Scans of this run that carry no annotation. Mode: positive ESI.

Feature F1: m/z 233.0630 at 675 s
very strong, > 70 %	233.0639
medium, 10–30 %	144.9935
weak, ≤ 10 %	112.0740 / 173.0817 / 174.0767 / 174.1285 / 186.0766 / 188.9837 / 204.0883 / 207.0311 / 217.1074

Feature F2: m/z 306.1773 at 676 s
very strong, > 70 %	104.1078 / 173.1291 / 190.1556 / 306.1782
strong, 30–70 %	246.1456
medium, 10–30 %	219.1751
weak, ≤ 10 %	105.1109 / 174.1328 / 191.1596 / 263.1724

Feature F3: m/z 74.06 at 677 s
very strong, > 70 %	56.0506 / 74.0610
strong, 30–70 %	57.0346

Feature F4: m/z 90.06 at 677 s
very strong, > 70 %	72.0818
medium, 10–30 %	72.0453
weak, ≤ 10 %	73.0852

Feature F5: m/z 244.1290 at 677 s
very strong, > 70 %	227.1034
strong, 30–70 %	226.1190 / 244.1301
medium, 10–30 %	116.0713 / 183.1131
weak, ≤ 10 %	70.0660 / 141.0665 / 183.0773 / 200.1400 / 209.0932 / 221.0450 / 228.1066

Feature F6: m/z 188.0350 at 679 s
very strong, > 70 %	188.0358
strong, 30–70 %	88.0224 / 124.0375
medium, 10–30 %	96.0065
weak, ≤ 10 %	83.0864 / 104.9932 / 150.0078

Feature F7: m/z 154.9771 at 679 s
very strong, > 70 %	149.9725
strong, 30–70 %	131.9619
medium, 10–30 %	95.0612
weak, ≤ 10 %	69.9621 / 98.9851 / 154.9778

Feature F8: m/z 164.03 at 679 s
very strong, > 70 %	120.0038 / 142.0354 / 164.0298
strong, 30–70 %	62.9828
medium, 10–30 %	119.0197 / 160.0460
weak, ≤ 10 %	101.0092 / 105.0341 / 124.0250 / 137.0300 / 141.9926

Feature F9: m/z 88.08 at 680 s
very strong, > 70 %	88.0766
strong, 30–70 %	72.0818
medium, 10–30 %	70.0662
weak, ≤ 10 %	72.0454

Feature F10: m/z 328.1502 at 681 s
very strong, > 70 %	328.1512
strong, 30–70 %	227.1032
medium, 10–30 %	98.9850 / 196.0723
weak, ≤ 10 %	114.0556 / 174.9927 / 176.9901 / 183.1137 / 185.0924 / 210.1243 / 228.1062 / 238.1197 / 251.0011 / 252.9974 / 282.1461 / 286.1411

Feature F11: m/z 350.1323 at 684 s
very strong, > 70 %	350.1331
strong, 30–70 %	278.1121
medium, 10–30 %	234.1220 / 248.1400 / 249.0853 / 322.1383
weak, ≤ 10 %	60.0567 / 129.1031 / 165.0642 / 248.1004 / 266.1118 / 266.1505 / 279.1147

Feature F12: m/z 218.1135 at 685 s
very strong, > 70 %	200.1038
strong, 30–70 %	90.0559 / 101.0717 / 115.0873 / 129.0663 / 174.0080 / 192.0186 / 201.0878
medium, 10–30 %	83.0613 / 84.0453 / 98.9762 / 143.0822 / 147.0767 / 150.0081 / 155.0822
weak, ≤ 10 %	116.9868 / 201.1087 / 218.1120

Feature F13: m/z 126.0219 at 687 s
very strong, > 70 %	126.0226
strong, 30–70 %	108.0122
weak, ≤ 10 %	81.0456 / 81.0712 / 98.9847 / 111.0213 / 120.0206 / 121.0168

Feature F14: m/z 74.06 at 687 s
very strong, > 70 %	56.0506 / 74.0610
strong, 30–70 %	57.0346

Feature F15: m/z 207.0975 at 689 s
very strong, > 70 %	74.0611 / 120.0662 / 189.0877
strong, 30–70 %	60.0455 / 207.0979
medium, 10–30 %	106.0508 / 130.0506 / 142.0355
weak, ≤ 10 %	56.0505 / 102.0556 / 116.0535 / 116.0713 / 142.1071 / 143.0364 / 150.0269 / 160.0459 / 165.9661 / 188.1119

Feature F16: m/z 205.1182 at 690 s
very strong, > 70 %	141.1027 / 187.1083
strong, 30–70 %	128.0712 / 149.0238
medium, 10–30 %	142.0867 / 170.0817 / 205.1190
weak, ≤ 10 %	57.0710 / 82.0660 / 116.0534 / 123.0924 / 142.0352 / 145.0974 / 163.9692 / 181.9794 / 188.0926 / 188.1120

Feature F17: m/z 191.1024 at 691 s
very strong, > 70 %	62.0611
strong, 30–70 %	128.0712 / 174.0767 / 191.1033
medium, 10–30 %	84.0453 / 130.0504 / 173.0926
weak, ≤ 10 %	127.0870 / 175.0805

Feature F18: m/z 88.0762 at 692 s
very strong, > 70 %	88.0766
medium, 10–30 %	70.0662 / 72.0818
weak, ≤ 10 %	71.0501 / 72.0454

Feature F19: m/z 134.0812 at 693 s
very strong, > 70 %	71.0502 / 88.0766
strong, 30–70 %	70.0662
medium, 10–30 %	116.0712 / 134.0816
weak, ≤ 10 %	74.0246

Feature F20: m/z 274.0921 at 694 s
very strong, > 70 %	130.0505 / 238.0717
strong, 30–70 %	97.0292 / 226.0716 / 256.0824
medium, 10–30 %	142.0504 / 192.0665 / 274.0928
weak, ≤ 10 %	109.0291 / 127.0397 / 154.0507 / 164.0708 / 203.1039 / 210.0766 / 212.0964 / 214.0927 / 239.0753 / 257.0853

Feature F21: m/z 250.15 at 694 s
very strong, > 70 %	60.0567 / 241.9881
strong, 30–70 %	223.9775
weak, ≤ 10 %	59.0502 / 59.0615 / 98.9850 / 191.1034

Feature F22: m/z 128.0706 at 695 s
very strong, > 70 %	128.0712
strong, 30–70 %	84.0453
medium, 10–30 %	82.0661 / 100.0765 / 110.0609
weak, ≤ 10 %	55.0554 / 56.0506 / 86.0972 / 87.0673

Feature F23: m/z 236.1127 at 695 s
very strong, > 70 %	218.1030
strong, 30–70 %	236.1135
medium, 10–30 %	182.0818 / 200.0925
weak, ≤ 10 %	86.0609 / 98.0609 / 154.9779 / 172.9888 / 219.1065

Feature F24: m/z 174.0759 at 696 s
very strong, > 70 %	174.0767
strong, 30–70 %	128.0712
medium, 10–30 %	116.0712
weak, ≤ 10 %	70.0662 / 84.0454 / 85.0294 / 112.0762 / 114.0556 / 127.0871 / 130.0500 / 156.0659

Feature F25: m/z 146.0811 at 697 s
very strong, > 70 %	85.0294 / 128.0712
strong, 30–70 %	62.0611
medium, 10–30 %	84.0453 / 123.9650 / 130.0867 / 146.0816
weak, ≤ 10 %	57.0346 / 86.0609 / 87.0451 / 100.0765 / 129.0554 / 129.0747

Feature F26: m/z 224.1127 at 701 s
very strong, > 70 %	206.1030
strong, 30–70 %	188.0925
medium, 10–30 %	86.0609 / 158.0818 / 224.1131
weak, ≤ 10 %	74.0612 / 149.0241 / 207.1064

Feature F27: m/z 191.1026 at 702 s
very strong, > 70 %	62.0612
strong, 30–70 %	128.0713 / 174.0769 / 191.1034
medium, 10–30 %	84.0454 / 130.0506 / 173.0928

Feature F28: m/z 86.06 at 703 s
very strong, > 70 %	86.0609
strong, 30–70 %	69.0345
weak, ≤ 10 %	53.0033 / 68.0506

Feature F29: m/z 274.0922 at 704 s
very strong, > 70 %	130.0506 / 238.0720
strong, 30–70 %	97.0293 / 226.0718 / 256.0825
medium, 10–30 %	142.0507 / 175.1199 / 192.0662 / 274.0929
weak, ≤ 10 %	70.0663 / 84.0455 / 109.0291 / 127.0397 / 227.0752 / 239.0759 / 257.0846

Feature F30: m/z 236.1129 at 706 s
very strong, > 70 %	218.1031
strong, 30–70 %	236.1136
medium, 10–30 %	182.0821 / 200.0926
weak, ≤ 10 %	86.0610 / 106.0870 / 154.9780 / 172.9889 / 217.1193 / 219.1071

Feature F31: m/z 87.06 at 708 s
very strong, > 70 %	69.0346
weak, ≤ 10 %	53.0034 / 68.0506 / 70.0379

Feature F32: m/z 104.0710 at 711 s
very strong, > 70 %	87.0450
medium, 10–30 %	69.0346 / 86.0610
weak, ≤ 10 %	104.0714

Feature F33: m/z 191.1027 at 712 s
very strong, > 70 %	62.0612
strong, 30–70 %	128.0712 / 174.0768 / 191.1030
medium, 10–30 %	84.0453 / 130.0507 / 130.0869 / 173.0927
weak, ≤ 10 %	87.0451 / 149.0240

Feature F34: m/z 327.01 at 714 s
very strong, > 70 %	98.9851
strong, 30–70 %	174.9929
medium, 10–30 %	251.0015
weak, ≤ 10 %	327.0078

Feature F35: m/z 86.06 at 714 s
very strong, > 70 %	69.0346
strong, 30–70 %	86.0610
weak, ≤ 10 %	53.0034 / 68.0506

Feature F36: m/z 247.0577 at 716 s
very strong, > 70 %	98.9850 / 173.0217
medium, 10–30 %	130.0869 / 247.0585
weak, ≤ 10 %	75.0450 / 155.0110

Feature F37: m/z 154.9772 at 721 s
very strong, > 70 %	149.9725
strong, 30–70 %	131.9619
medium, 10–30 %	95.0612
weak, ≤ 10 %	69.9620 / 154.9776

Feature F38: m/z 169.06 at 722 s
very strong, > 70 %	151.0484
strong, 30–70 %	152.0324
medium, 10–30 %	152.0712 / 169.0592
weak, ≤ 10 %	95.0612 / 109.0769 / 124.0374 / 124.0876 / 127.0620

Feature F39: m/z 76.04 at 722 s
very strong, > 70 %	76.0403
medium, 10–30 %	58.0663
weak, ≤ 10 %	50.8035 / 61.1634

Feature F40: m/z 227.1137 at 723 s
very strong, > 70 %	110.0720
strong, 30–70 %	227.1153
medium, 10–30 %	60.0455 / 209.1041
weak, ≤ 10 %	111.0758 / 114.9621 / 138.0668 / 156.0774 / 181.1096 / 203.0352 / 221.0448

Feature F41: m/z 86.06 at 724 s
very strong, > 70 %	69.0345 / 86.0610
weak, ≤ 10 %	53.0034 / 68.0505

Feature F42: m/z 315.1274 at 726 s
very strong, > 70 %	169.0590
medium, 10–30 %	151.0484 / 152.0324 / 212.0958
weak, ≤ 10 %	91.0553 / 170.0629 / 298.0899

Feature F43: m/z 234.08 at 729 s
very strong, > 70 %	234.0779
strong, 30–70 %	144.9935
medium, 10–30 %	112.0739 / 217.1075
weak, ≤ 10 %	74.0610 / 88.0224 / 133.0615 / 173.0815

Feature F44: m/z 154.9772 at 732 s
very strong, > 70 %	131.9620 / 149.9726
medium, 10–30 %	95.0613 / 110.0721
weak, ≤ 10 %	69.9621 / 154.9779

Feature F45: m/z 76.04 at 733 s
very strong, > 70 %	76.0404
medium, 10–30 %	58.0663
weak, ≤ 10 %	55.1649 / 59.0058

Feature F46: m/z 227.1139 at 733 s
very strong, > 70 %	110.0721 / 227.1149
strong, 30–70 %	156.0775 / 209.1043
medium, 10–30 %	104.1078 / 168.0792 / 181.1091 / 203.0348
weak, ≤ 10 %	60.0456 / 86.0973 / 114.9622 / 138.0666 / 142.0184 / 166.0621 / 169.0268 / 192.0776 / 221.0455

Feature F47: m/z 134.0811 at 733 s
very strong, > 70 %	98.0610
strong, 30–70 %	71.0503 / 116.0713 / 134.0818
medium, 10–30 %	70.0663 / 99.0450
weak, ≤ 10 %	55.0190 / 56.0506 / 99.0646 / 117.0554

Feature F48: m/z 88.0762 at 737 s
very strong, > 70 %	88.0766
medium, 10–30 %	70.0662 / 72.0818
weak, ≤ 10 %	72.0454

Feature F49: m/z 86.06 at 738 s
very strong, > 70 %	69.0345 / 86.0610
weak, ≤ 10 %	53.0035 / 68.0506

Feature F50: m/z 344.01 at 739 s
very strong, > 70 %	300.0253
medium, 10–30 %	112.1002
weak, ≤ 10 %	69.9350 / 70.0662 / 70.9429 / 88.9534 / 97.9535 / 112.9407 / 116.0712 / 130.9512 / 172.0141 / 228.0040 / 241.0115 / 245.1149 / 301.0286 / 302.0204

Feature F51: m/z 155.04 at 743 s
very strong, > 70 %	110.0720 / 149.9725
strong, 30–70 %	131.9619 / 155.0432
medium, 10–30 %	95.0612 / 138.0166 / 139.0871
weak, ≤ 10 %	58.0662 / 69.9621

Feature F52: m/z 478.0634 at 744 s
very strong, > 70 %	133.0613
strong, 30–70 %	346.0105
medium, 10–30 %	302.0205 / 478.0648
weak, ≤ 10 %	87.0562 / 112.1002 / 347.0131

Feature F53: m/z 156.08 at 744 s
very strong, > 70 %	110.0720
strong, 30–70 %	156.0773
medium, 10–30 %	139.0871
weak, ≤ 10 %	95.0613 / 111.0560 / 111.0755 / 131.9620 / 138.0168 / 149.9725

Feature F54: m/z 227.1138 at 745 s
very strong, > 70 %	110.0720 / 156.0774 / 227.1153
strong, 30–70 %	209.1043
medium, 10–30 %	181.1091
weak, ≤ 10 %	60.0455 / 114.9623 / 116.0715 / 138.0668 / 157.0811 / 166.0622 / 182.0936 / 192.0773 / 203.9943

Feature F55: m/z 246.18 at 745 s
very strong, > 70 %	86.0973
strong, 30–70 %	129.1028 / 147.1133 / 246.1820
medium, 10–30 %	72.0818
weak, ≤ 10 %	84.0817 / 130.0869 / 228.1712

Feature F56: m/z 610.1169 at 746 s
very strong, > 70 %	133.0613 / 346.0104 / 478.0646
medium, 10–30 %	302.0205 / 479.0672
weak, ≤ 10 %	87.0563 / 347.0133 / 610.1124

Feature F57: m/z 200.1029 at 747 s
very strong, > 70 %	183.0772
strong, 30–70 %	182.0932 / 200.1037
medium, 10–30 %	74.0975 / 139.0871
weak, ≤ 10 %	100.0763 / 184.0808

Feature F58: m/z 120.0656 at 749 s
very strong, > 70 %	103.0398
strong, 30–70 %	74.0611
medium, 10–30 %	56.0506 / 57.0346 / 85.0293 / 120.0662
weak, ≤ 10 %	102.0558 / 104.0431

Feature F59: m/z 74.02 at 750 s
very strong, > 70 %	56.0506
medium, 10–30 %	57.0345

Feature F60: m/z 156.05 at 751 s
very strong, > 70 %	110.0720
medium, 10–30 %	138.0166
weak, ≤ 10 %	95.0612 / 111.0754 / 116.0349 / 139.0871 / 156.0479

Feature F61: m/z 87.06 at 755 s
very strong, > 70 %	70.0298
medium, 10–30 %	87.0561
weak, ≤ 10 %	70.0661

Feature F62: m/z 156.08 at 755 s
very strong, > 70 %	110.0720
strong, 30–70 %	156.0773
medium, 10–30 %	138.0167
weak, ≤ 10 %	95.0612 / 111.0753 / 139.0871

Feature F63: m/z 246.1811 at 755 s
very strong, > 70 %	147.1133 / 246.1819
strong, 30–70 %	129.1028
medium, 10–30 %	72.0818 / 84.0817 / 130.0868 / 228.1714
weak, ≤ 10 %	86.0973 / 101.1082 / 183.1135 / 229.1197 / 229.1567

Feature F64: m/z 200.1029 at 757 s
very strong, > 70 %	183.0771
strong, 30–70 %	182.0931 / 200.1038
medium, 10–30 %	74.0974 / 139.0871
weak, ≤ 10 %	100.0764 / 184.0810

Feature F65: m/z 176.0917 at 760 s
very strong, > 70 %	176.0923
strong, 30–70 %	87.0450 / 98.0609 / 116.0713
medium, 10–30 %	90.0559 / 140.0711
weak, ≤ 10 %	118.0870 / 149.0239 / 158.0817 / 159.0148 / 159.9987

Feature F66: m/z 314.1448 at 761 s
very strong, > 70 %	71.0502 / 135.0657
strong, 30–70 %	91.0551 / 117.0553
medium, 10–30 %	149.0238 / 314.1442
weak, ≤ 10 %	89.0606 / 92.0584 / 110.0721 / 150.0273 / 156.0772 / 212.0959 / 296.1346

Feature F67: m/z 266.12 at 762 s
very strong, > 70 %	248.1136
medium, 10–30 %	230.1032
weak, ≤ 10 %	104.0713 / 116.0713 / 146.0815 / 182.0817 / 249.1174

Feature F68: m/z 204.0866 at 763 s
very strong, > 70 %	204.0874
strong, 30–70 %	158.0817
medium, 10–30 %	87.0450 / 114.0556 / 118.0869 / 149.0239
weak, ≤ 10 %	58.0663 / 70.0662 / 102.0558 / 103.0397 / 140.0713 / 163.9688 / 174.0076 / 192.0184

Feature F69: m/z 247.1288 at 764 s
very strong, > 70 %	86.0973
medium, 10–30 %	147.1133 / 247.1295
weak, ≤ 10 %	72.0818 / 129.1028 / 130.0869

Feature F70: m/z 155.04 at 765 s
very strong, > 70 %	110.0720
strong, 30–70 %	155.0432
medium, 10–30 %	131.9618 / 138.0167 / 149.9724
weak, ≤ 10 %	95.0612 / 139.0871

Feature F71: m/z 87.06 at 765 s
very strong, > 70 %	70.0298
medium, 10–30 %	70.0662 / 87.0562
weak, ≤ 10 %	69.0345

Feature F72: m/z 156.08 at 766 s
very strong, > 70 %	110.0720
strong, 30–70 %	156.0773
weak, ≤ 10 %	95.0612 / 111.0754 / 138.0166 / 139.0871

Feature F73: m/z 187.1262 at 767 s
very strong, > 70 %	88.0224 / 187.1269
strong, 30–70 %	104.9931
medium, 10–30 %	83.0864
weak, ≤ 10 %	105.0489 / 142.0691

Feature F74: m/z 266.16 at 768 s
very strong, > 70 %	248.1136
strong, 30–70 %	266.1605
medium, 10–30 %	230.1030
weak, ≤ 10 %	182.0818 / 249.1169

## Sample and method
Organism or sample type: Avena barbata
Acquired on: Q Exactive
Preparation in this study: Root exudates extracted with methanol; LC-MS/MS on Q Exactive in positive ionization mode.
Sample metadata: time: 9 weeks; material: root exudate; extract: methanol; setting: hydroponic culture; method: positive mode, MS/MS, Q Exactive
Study: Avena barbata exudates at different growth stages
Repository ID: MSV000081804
